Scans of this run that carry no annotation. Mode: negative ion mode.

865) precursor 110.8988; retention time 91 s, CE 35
51.1808 = 873
69.0713 = 897
70.3807 = 916
70.5979 = 843
72.4345 = 1000
75.3534 = 810
77.4957 = 776
98.0674 = 869
103.3007 = 900
105.7485 = 929
106.4842 = 828

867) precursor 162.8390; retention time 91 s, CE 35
50.2944 = 164
51.5255 = 151
52.2799 = 142
53.5227 = 156
56.3538 = 160
58.5616 = 147
69.0674 = 168
162.8384 = 1000

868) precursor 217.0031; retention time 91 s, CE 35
59.0135 = 1000
63.0422 = 57
79.1022 = 58
174.9920 = 207

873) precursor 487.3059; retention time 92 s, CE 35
108.9013 = 48
110.8984 = 37
117.0806 = 26
144.8226 = 19
147.0653 = 43
177.0450 = 16
181.9805 = 15
487.3049 = 1000

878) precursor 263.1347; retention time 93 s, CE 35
108.9015 = 1000
111.8705 = 487
116.0544 = 447
150.1138 = 446
166.9556 = 530
242.0125 = 476

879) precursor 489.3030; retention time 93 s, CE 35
77.9886 = 54
106.1029 = 43
106.9838 = 50
108.9014 = 141
110.8984 = 87
118.9831 = 49
138.1529 = 52
161.8591 = 49
282.2647 = 61
319.0526 = 52
448.4271 = 48
489.3029 = 1000

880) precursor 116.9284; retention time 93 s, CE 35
59.0135 = 407
71.0497 = 349
99.9253 = 1000
116.9281 = 754

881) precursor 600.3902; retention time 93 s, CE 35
58.9281 = 37
82.0566 = 36
92.9273 = 50
94.9244 = 45
108.9014 = 55
195.8369 = 38
230.1396 = 39
239.1521 = 42
333.2926 = 40
380.0929 = 52
600.3892 = 1000

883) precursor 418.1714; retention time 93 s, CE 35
59.0135 = 221
70.9743 = 58
78.9185 = 1000
96.0234 = 49
108.9015 = 59
137.0329 = 48
155.0480 = 49
209.1673 = 48
325.2949 = 58

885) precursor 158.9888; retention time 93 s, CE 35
59.0135 = 1000
60.0167 = 24
61.0175 = 46

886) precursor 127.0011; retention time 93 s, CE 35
53.8494 = 61
56.8169 = 64
59.0135 = 1000
73.6169 = 63
83.0497 = 111
117.8006 = 62

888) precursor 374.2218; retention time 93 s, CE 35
59.0132 = 234
90.1206 = 126
92.9274 = 356
94.9245 = 195
108.9015 = 312
232.1084 = 244
374.2207 = 1000

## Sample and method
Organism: Vibrio cholerae
Mass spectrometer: Thermo Fusion Orbitrap
This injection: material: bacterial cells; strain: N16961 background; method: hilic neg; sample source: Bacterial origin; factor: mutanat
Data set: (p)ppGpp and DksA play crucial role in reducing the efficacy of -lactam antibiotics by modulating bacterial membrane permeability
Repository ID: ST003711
